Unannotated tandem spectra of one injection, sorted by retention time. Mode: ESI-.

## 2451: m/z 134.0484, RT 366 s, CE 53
58.971=60.1
87.978=73.4
91.992=100.0
113.137=63.7
134.049=85.2

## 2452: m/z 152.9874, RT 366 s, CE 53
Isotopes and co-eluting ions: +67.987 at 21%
80.557=27.6
86.700=26.3
91.989=100.0
91.995=36.4
96.406=24.8
102.362=24.7
108.619=24.4
113.685=25.0
113.923=27.7

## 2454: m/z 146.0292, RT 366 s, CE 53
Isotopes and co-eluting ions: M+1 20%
68.886=69.7
72.943=76.2
80.089=100.0
89.038=74.7
92.991=80.5
104.927=71.6
118.082=75.6
135.144=77.3
142.921=86.1
143.923=79.2

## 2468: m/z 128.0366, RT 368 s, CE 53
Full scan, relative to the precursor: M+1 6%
51.247=13.1
56.431=13.3
57.303=14.4
66.540=15.3
73.326=19.3
83.518=19.5
96.905=18.7
101.762=16.5
119.714=16.9
128.037=100.0

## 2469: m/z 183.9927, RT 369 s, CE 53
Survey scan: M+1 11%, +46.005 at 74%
66.029=5.5
68.996=100.0
69.999=54.3
85.095=5.9
91.992=13.0
112.987=7.5
113.991=26.0
159.986=6.7

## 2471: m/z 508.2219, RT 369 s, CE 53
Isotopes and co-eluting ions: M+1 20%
79.958=100.0
80.966=13.4
91.992=8.7
106.983=6.2
124.009=4.5
276.092=12.9
328.159=6.7
330.174=18.3
501.957=5.2
508.219=16.9

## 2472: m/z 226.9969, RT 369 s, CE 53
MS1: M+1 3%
53.442=53.2
58.869=58.6
91.993=100.0
135.992=58.9
144.795=63.1

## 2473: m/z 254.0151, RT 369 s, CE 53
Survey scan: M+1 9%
50.060=4.8
61.988=100.0
79.958=7.3
91.989=18.5
91.995=11.8
130.068=11.4
205.826=6.5

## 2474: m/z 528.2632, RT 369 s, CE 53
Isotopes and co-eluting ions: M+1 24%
57.077=6.4
79.958=100.0
80.966=17.3
106.982=14.3
157.179=7.1
215.793=5.9
220.108=6.0
300.978=7.1
483.332=7.6
528.264=80.0

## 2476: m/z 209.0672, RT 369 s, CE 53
54.292=37.3
56.915=38.0
71.372=44.6
75.253=43.5
80.966=65.7
91.991=100.0
111.503=47.5
111.809=47.9
126.563=55.3

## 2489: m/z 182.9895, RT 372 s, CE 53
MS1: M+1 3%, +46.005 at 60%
68.996=100.0
112.987=22.2

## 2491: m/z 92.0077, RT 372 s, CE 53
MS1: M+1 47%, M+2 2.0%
69.256=100.0
70.538=86.4

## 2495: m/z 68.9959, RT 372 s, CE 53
54.949=97.6
57.220=100.0
58.902=94.5
66.015=98.3
66.571=96.3

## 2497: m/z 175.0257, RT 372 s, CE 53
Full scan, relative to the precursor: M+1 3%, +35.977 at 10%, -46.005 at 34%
53.989=93.6
67.872=75.6
99.608=100.0
144.182=81.7
170.456=85.0
171.223=83.1

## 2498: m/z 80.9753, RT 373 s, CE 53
59.801=100.0
59.805=82.0

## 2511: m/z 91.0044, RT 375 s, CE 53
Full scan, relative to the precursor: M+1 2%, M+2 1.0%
54.579=100.0
69.919=94.2
79.579=93.6

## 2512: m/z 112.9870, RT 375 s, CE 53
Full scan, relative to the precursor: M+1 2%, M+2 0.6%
68.996=100.0
112.987=3.4

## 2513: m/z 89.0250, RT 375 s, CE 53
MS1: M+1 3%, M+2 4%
50.953=2.0
67.510=2.0
71.015=2.6
77.739=2.2
89.025=100.0

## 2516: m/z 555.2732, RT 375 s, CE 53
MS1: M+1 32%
78.960=100.0
91.990=76.8
132.046=15.5
191.038=14.1
220.964=15.4
417.954=16.8
455.787=18.3
479.060=13.9
481.986=15.3
555.276=45.9

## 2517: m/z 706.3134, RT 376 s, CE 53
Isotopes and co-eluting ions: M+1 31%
79.958=100.0
80.966=12.9
91.989=19.2
91.995=8.8
106.982=7.7
278.697=4.8
281.857=4.6
412.331=4.7
514.285=72.0
622.390=6.7

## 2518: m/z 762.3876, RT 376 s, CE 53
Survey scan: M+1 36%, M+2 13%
79.958=100.0
80.966=16.3
91.992=5.8
106.982=4.2
514.286=63.3

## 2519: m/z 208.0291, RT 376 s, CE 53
79.958=100.0
97.124=25.3
124.010=33.3
175.850=26.6
184.086=24.0
195.076=22.9

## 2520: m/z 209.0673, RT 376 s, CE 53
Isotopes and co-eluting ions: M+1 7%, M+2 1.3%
58.186=56.7
66.829=51.9
73.447=56.8
75.835=55.3
91.993=100.0
115.547=59.1
165.061=65.3
198.409=62.0

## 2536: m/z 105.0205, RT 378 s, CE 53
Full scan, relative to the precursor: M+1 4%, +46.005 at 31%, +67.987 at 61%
59.014=47.2
72.879=29.8
72.993=45.0
105.021=100.0

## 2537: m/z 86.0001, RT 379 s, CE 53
55.120=28.9
65.335=30.4
86.000=100.0

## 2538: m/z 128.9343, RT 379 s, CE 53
56.106=31.5
67.177=28.4
68.180=27.0
69.911=27.4
77.271=25.5
84.944=100.0
91.990=56.1

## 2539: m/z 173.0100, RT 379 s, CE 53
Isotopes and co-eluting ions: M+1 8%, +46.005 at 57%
63.170=12.9
64.819=10.6
90.121=12.9
91.992=100.0
102.608=13.6
136.210=13.3
141.048=14.5

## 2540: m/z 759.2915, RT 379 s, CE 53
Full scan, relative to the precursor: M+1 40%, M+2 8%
69.071=26.2
79.958=100.0
85.974=29.9
91.988=39.7
91.994=71.7
126.948=29.1
352.882=34.3
514.289=65.7
639.592=29.5
759.300=44.5

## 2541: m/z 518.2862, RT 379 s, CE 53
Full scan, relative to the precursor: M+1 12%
79.958=25.6
81.954=69.5
81.962=10.6
82.962=9.9
83.958=11.7
89.967=7.0
91.992=13.1
108.978=13.5
221.116=9.8
518.290=100.0

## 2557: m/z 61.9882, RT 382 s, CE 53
61.988=100.0

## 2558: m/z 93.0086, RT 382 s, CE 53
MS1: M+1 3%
58.996=33.7
65.014=45.5
93.010=100.0

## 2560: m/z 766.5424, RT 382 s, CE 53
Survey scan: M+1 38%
66.888=23.3
78.960=100.0
91.993=95.1
263.922=30.3
293.851=32.7
358.722=30.4
560.885=32.3
742.603=33.7
766.538=52.6

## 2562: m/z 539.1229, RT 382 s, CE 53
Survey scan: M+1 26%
59.897=52.0
107.052=100.0
125.108=62.2
297.113=82.3
539.121=95.3

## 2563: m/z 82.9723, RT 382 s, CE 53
51.068=100.0
52.066=98.7
55.356=90.6

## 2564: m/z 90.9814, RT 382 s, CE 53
70.440=82.5
85.973=86.8
89.024=100.0

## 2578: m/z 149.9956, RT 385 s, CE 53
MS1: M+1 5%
54.438=41.7
86.704=50.4
98.572=44.5
106.006=57.7
149.996=100.0

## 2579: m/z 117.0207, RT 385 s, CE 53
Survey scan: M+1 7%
55.934=6.6
62.192=5.5
71.294=5.7
72.351=7.3
73.030=100.0
117.021=19.6

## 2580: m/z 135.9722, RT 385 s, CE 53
64.989=21.9
91.990=100.0
99.912=23.8
135.973=73.5

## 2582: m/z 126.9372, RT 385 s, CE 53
75.855=16.9
79.773=16.8
82.947=64.9
91.993=100.0

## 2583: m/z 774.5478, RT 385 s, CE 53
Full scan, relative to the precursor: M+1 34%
78.959=100.0
91.991=17.7
96.114=8.1
314.843=8.3
326.034=9.3
774.548=28.9

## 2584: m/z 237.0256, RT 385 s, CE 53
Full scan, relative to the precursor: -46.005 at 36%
59.564=18.3
63.023=16.7
69.667=22.1
70.129=24.5
78.855=19.2
91.993=100.0
126.484=21.0

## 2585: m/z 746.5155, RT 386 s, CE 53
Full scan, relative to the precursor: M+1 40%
66.926=20.8
78.960=100.0
157.868=20.0
195.992=19.9
398.263=22.4
469.951=20.9
746.519=35.8

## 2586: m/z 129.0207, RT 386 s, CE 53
50.988=77.5
52.553=69.9
55.204=65.8
57.046=76.0
57.779=72.7
84.944=100.0

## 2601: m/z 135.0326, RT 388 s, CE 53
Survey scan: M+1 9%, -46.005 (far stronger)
65.015=24.1
74.090=17.6
91.988=32.3
91.994=57.6
92.026=100.0
135.033=62.0

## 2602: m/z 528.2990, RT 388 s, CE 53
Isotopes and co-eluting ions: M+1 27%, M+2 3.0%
64.936=8.6
79.958=100.0
80.966=15.1
91.992=61.5
172.114=10.8
358.939=10.6
409.025=10.1

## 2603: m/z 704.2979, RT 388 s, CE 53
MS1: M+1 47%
79.958=100.0
80.966=18.1
91.989=28.2
91.995=11.8
106.982=13.3
210.789=6.9
348.960=7.2
351.252=7.6
514.286=66.4
673.641=8.6

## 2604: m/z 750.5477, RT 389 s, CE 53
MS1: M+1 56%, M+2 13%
72.879=12.3
78.959=100.0
91.991=54.8
254.109=12.5
280.215=13.2
750.550=22.6

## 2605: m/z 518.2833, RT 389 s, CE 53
66.042=9.0
79.958=32.6
81.954=69.8
82.962=24.8
91.988=28.2
91.995=22.1
181.008=11.0
382.861=11.6
518.290=100.0

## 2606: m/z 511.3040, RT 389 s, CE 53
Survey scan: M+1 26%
78.960=100.0
91.993=88.4
265.319=15.2
267.775=17.2
283.266=34.3
285.295=15.9
314.323=17.5
337.071=17.1
346.325=16.0
511.303=30.3

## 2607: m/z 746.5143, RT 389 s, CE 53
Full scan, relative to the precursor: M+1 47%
78.959=100.0
155.835=20.4
393.653=19.7
393.713=20.0

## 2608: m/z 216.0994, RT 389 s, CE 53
61.345=47.2
91.990=100.0
110.929=55.6
113.395=50.8
127.682=49.6
159.615=52.1
171.324=62.3

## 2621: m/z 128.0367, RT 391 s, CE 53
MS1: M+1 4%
71.595=20.7
71.633=21.6
78.599=23.8
91.993=23.2
128.037=100.0

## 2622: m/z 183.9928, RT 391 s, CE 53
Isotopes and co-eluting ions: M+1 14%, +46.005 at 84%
68.996=100.0
69.999=51.2
91.989=23.9
91.994=23.4
113.990=41.1
123.005=14.6
128.847=14.6
140.104=12.7

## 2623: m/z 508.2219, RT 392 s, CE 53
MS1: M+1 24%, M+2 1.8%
79.958=100.0
80.966=7.8
93.974=9.5
106.983=6.1
192.035=3.1
328.160=11.9
330.175=9.2
508.222=10.9

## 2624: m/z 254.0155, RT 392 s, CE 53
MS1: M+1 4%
50.363=8.8
61.988=100.0
91.990=25.7
96.765=10.7
110.658=14.7
161.746=11.6
162.171=13.4

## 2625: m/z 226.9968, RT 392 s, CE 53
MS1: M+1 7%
87.611=14.7
91.991=100.0
129.376=13.1
141.149=15.3
179.093=16.3

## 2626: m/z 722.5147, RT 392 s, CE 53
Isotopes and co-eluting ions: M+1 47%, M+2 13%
69.064=6.5
78.959=100.0
91.990=31.3
127.898=8.0
155.079=9.3
194.880=6.9
240.021=8.0
276.831=7.9
318.028=9.0
722.520=52.3

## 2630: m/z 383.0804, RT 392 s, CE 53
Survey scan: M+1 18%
58.087=30.7
91.989=100.0
91.995=50.5
130.043=35.0
156.912=34.1
211.932=37.8

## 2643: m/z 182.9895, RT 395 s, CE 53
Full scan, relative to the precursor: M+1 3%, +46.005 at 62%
68.996=100.0
112.987=21.7

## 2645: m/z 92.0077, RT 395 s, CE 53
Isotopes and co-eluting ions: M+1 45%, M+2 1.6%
51.377=75.4
58.429=70.0
75.242=100.0

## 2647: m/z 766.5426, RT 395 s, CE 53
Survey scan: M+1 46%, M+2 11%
59.014=5.7
60.077=6.2
78.959=100.0
91.991=15.9
101.010=7.7
284.267=8.6
333.382=6.6
529.505=7.6

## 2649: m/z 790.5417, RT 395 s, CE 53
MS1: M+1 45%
56.931=8.3
73.951=9.9
78.959=100.0
119.075=10.4
164.193=10.2
324.143=11.6
550.638=12.1
695.817=14.5
790.541=40.2

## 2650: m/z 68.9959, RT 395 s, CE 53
50.636=93.4
52.421=100.0
65.012=89.6

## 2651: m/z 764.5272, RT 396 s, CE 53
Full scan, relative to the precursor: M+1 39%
62.964=16.3
78.959=100.0
88.061=17.6
91.993=26.3
99.129=16.2
243.068=22.8
500.238=19.7
522.513=16.9
764.525=39.3

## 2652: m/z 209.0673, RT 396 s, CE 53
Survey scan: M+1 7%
54.265=52.3
55.330=45.9
63.572=48.9
79.963=51.8
83.827=59.1
91.992=100.0
137.577=59.4

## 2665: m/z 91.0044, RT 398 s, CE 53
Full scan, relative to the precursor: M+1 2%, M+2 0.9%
50.030=95.6
50.984=100.0
60.894=88.7
69.096=91.6
71.047=84.4
72.963=84.9
77.986=96.9
78.046=87.0
81.896=95.2
81.952=95.5

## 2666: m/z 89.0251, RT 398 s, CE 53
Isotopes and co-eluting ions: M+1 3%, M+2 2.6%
54.486=2.1
70.114=2.4
78.572=2.7
89.025=100.0

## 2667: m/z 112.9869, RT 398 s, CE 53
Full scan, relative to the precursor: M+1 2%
68.996=100.0
91.992=11.7
112.987=4.4

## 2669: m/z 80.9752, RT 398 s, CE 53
51.065=71.0
60.097=75.7
61.844=90.4
65.390=100.0
67.711=84.9

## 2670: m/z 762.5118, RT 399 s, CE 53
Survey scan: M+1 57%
55.972=13.3
78.959=100.0
91.988=49.2
91.994=64.0
108.940=15.5
153.115=19.2
189.008=17.6
470.422=21.8
552.267=16.9
762.512=54.5

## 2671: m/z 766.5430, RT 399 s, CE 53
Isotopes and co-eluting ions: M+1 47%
78.960=100.0
96.082=22.2
118.048=22.0
229.871=25.9
536.110=25.2
555.567=23.8

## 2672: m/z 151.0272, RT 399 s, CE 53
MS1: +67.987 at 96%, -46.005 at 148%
51.977=40.8
55.520=46.4
57.404=44.5
73.858=53.3
73.917=48.1
81.690=52.2
151.028=100.0

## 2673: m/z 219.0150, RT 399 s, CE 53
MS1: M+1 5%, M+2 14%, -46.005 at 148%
51.191=12.3
57.381=11.9
63.236=12.4
84.603=14.6
90.113=11.7
90.467=12.7
91.992=100.0
99.380=13.1
135.519=13.3
163.865=14.1

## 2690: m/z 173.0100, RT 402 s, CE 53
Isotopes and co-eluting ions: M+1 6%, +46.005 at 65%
51.189=83.3
52.195=71.8
80.193=78.1
91.993=100.0
100.311=79.7

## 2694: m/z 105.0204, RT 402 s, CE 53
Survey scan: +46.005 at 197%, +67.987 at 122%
57.057=18.0
91.989=100.0
91.995=39.2
105.021=32.9

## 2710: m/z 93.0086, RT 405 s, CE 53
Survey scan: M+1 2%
65.015=100.0
65.332=86.6
67.593=96.7
72.767=82.3
77.939=90.9

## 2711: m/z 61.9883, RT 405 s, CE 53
61.988=100.0

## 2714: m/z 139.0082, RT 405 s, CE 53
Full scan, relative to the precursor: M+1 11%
55.880=8.9
58.108=9.3
62.815=7.9
69.202=9.2
77.557=8.9
80.966=100.0
94.504=9.0
109.174=11.4
114.356=9.4
116.167=9.8

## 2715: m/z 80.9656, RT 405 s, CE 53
72.207=11.5
80.966=100.0

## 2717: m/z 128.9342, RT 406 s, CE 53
50.959=36.1
50.995=37.5
62.961=40.6
84.880=40.9
91.989=100.0

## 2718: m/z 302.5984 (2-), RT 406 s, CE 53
76.709=17.4
79.958=100.0
91.989=29.2
91.994=35.2
126.250=16.6
133.477=17.0
310.681=19.6
344.846=20.1
368.053=17.6
526.251=21.3

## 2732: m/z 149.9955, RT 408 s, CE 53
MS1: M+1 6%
50.329=16.4
52.766=18.1
53.702=17.8
78.918=22.1
79.691=21.2
91.991=100.0
149.996=37.6

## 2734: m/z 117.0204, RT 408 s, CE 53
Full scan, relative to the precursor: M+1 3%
57.637=5.7
63.726=7.0
67.613=5.8
72.814=7.1
73.030=100.0
110.315=6.5
114.994=7.5
117.021=29.0

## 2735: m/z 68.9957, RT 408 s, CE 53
50.118=83.9
51.190=78.3
51.696=85.1
54.754=82.3
54.862=77.8
56.105=76.8
64.055=100.0
66.479=82.9
66.542=87.0
67.300=82.7

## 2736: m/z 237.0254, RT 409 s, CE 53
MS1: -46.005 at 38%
61.525=17.5
61.819=20.2
76.616=25.5
91.992=100.0
111.849=20.7
138.354=19.3

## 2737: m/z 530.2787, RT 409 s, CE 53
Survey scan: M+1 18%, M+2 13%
62.959=7.3
79.958=100.0
80.966=14.5
91.989=31.0
106.982=12.9
141.151=8.1
405.079=9.3
482.028=9.6
502.156=10.4
530.278=93.9

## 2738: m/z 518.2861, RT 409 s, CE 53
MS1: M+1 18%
57.042=3.5
79.958=12.8
81.954=63.0
82.962=9.9
83.953=6.1
83.958=9.3
100.001=3.5
108.978=7.8
518.289=100.0

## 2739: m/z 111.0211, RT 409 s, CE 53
52.345=61.7
54.303=66.6
88.800=62.5
91.990=100.0

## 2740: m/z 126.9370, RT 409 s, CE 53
51.706=20.5
52.302=25.8
79.312=28.1
81.844=33.3
82.947=100.0

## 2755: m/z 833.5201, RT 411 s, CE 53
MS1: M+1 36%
78.959=100.0
91.990=8.3
91.995=4.3
96.971=4.0
241.012=4.5
255.234=9.2
279.234=5.5
780.276=3.0
833.519=16.1

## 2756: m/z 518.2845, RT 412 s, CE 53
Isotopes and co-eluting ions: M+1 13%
79.958=16.4
81.954=60.6
82.962=8.4
83.953=3.7
83.958=6.9
91.993=16.5
108.978=6.3
126.005=4.2
457.398=3.4
518.289=100.0

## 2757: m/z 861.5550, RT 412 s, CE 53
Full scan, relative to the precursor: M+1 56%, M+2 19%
78.959=100.0
96.971=7.1
279.234=5.8
283.265=12.1
780.288=3.4
861.556=18.8

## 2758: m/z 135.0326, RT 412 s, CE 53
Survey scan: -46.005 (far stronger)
50.948=26.2
65.015=48.2
89.025=33.0
92.026=100.0
135.033=44.4

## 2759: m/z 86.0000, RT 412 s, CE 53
54.046=36.9
63.082=34.4
72.081=47.4
86.000=100.0

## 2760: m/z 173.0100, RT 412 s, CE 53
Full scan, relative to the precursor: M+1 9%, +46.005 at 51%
53.141=74.7
58.234=84.0
82.186=100.0
91.702=87.2
91.990=98.1
128.280=76.7
147.984=78.4

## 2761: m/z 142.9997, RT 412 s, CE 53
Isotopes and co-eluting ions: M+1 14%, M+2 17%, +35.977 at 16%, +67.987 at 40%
50.117=10.8
54.502=11.4
55.638=11.5
57.192=11.3
58.241=12.3
62.094=11.0
63.151=11.2
80.557=13.4
91.992=100.0
100.841=15.7

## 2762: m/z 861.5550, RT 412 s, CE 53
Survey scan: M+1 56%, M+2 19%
78.959=100.0
91.988=16.9
91.995=16.3
96.971=5.9
187.914=5.1
261.097=4.5
279.107=4.5
320.242=4.5
324.053=4.8
780.075=6.8

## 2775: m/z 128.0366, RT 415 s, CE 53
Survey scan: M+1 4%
91.990=21.3
95.238=20.7
108.890=18.7
125.809=25.4
128.037=100.0

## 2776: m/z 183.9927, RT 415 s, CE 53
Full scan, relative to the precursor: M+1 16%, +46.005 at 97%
51.975=9.3
68.996=100.0
69.999=40.0
76.906=8.4
91.988=42.7
91.994=33.4
112.987=15.7
113.990=16.4

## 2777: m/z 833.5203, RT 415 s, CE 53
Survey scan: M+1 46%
78.959=100.0
91.992=13.2
96.971=7.4
195.075=3.9
321.825=3.2

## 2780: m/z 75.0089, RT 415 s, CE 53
58.219=33.4
70.541=33.7
75.009=100.0

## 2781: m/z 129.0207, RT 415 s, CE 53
50.536=20.1
71.412=19.7
71.494=23.3
75.412=20.8
84.944=47.5
85.601=20.6
91.988=76.4
91.994=100.0
113.163=22.4

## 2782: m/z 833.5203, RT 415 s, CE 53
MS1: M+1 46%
78.960=100.0
96.971=5.5
104.883=5.3
133.952=4.9
176.144=4.9
607.511=5.9

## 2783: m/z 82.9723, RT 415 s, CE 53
63.273=69.9
77.142=100.0

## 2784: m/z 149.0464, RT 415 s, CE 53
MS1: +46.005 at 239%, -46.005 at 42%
91.992=83.2
124.857=55.8
124.993=57.6
149.049=100.0

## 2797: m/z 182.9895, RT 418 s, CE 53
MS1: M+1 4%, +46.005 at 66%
68.996=100.0
112.987=21.3

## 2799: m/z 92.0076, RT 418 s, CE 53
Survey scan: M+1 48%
68.392=100.0

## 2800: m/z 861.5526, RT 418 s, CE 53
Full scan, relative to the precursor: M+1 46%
78.960=100.0
96.971=6.1
111.114=3.3
241.012=3.2
283.266=3.8
334.925=3.3
780.297=3.7
861.560=12.5

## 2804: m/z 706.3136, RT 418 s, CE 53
79.958=100.0
80.966=14.0
106.982=10.6
164.864=3.7
167.796=3.7
176.073=3.9
205.209=3.8
460.563=4.1
514.285=68.8

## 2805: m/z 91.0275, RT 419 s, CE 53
67.196=100.0
69.273=88.3
75.800=84.7
81.844=77.1
88.309=89.6

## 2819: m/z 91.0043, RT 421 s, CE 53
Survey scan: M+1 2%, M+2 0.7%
55.187=87.8
58.266=84.7
64.267=75.9
71.135=83.5
86.706=100.0

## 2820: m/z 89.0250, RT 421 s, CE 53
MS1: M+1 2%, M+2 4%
58.131=3.0
59.641=3.0
61.513=3.2
71.014=5.2
89.025=100.0

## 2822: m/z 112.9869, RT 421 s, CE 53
68.996=100.0
91.992=6.0
112.987=4.4

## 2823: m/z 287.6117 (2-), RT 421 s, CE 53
79.958=71.5
91.988=14.5
91.994=11.6
96.961=100.0
115.634=6.4
124.103=7.4
282.696=7.2
287.612=15.4
478.264=18.0
513.449=8.3

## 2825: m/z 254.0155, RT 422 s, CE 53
61.988=100.0
83.183=7.8
109.058=8.9
157.270=9.4

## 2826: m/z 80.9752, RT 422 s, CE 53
51.060=84.0
51.503=89.5
57.873=73.6
61.155=100.0
71.440=84.5
75.483=92.0

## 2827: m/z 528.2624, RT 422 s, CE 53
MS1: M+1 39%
79.958=100.0
80.966=10.1
91.988=17.4
91.994=17.3
106.983=7.8
124.009=14.6
138.054=7.7
208.891=7.1
328.743=7.4
528.262=73.6

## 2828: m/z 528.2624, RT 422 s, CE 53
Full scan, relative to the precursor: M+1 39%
55.021=3.7
79.958=100.0
80.966=13.2
91.991=21.7
106.982=5.9
124.009=17.6
323.045=5.4

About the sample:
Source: Mus musculus
Mass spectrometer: Thermo Q Exactive Orbitrap
Study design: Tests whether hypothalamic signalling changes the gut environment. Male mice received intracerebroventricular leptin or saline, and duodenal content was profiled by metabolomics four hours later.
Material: duodenum intestinal content
Dose: 3 µg per mouse
Time: 4 h after injection
Treatment: intracerebroventricular leptin
This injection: treatment group: Leptin
Study: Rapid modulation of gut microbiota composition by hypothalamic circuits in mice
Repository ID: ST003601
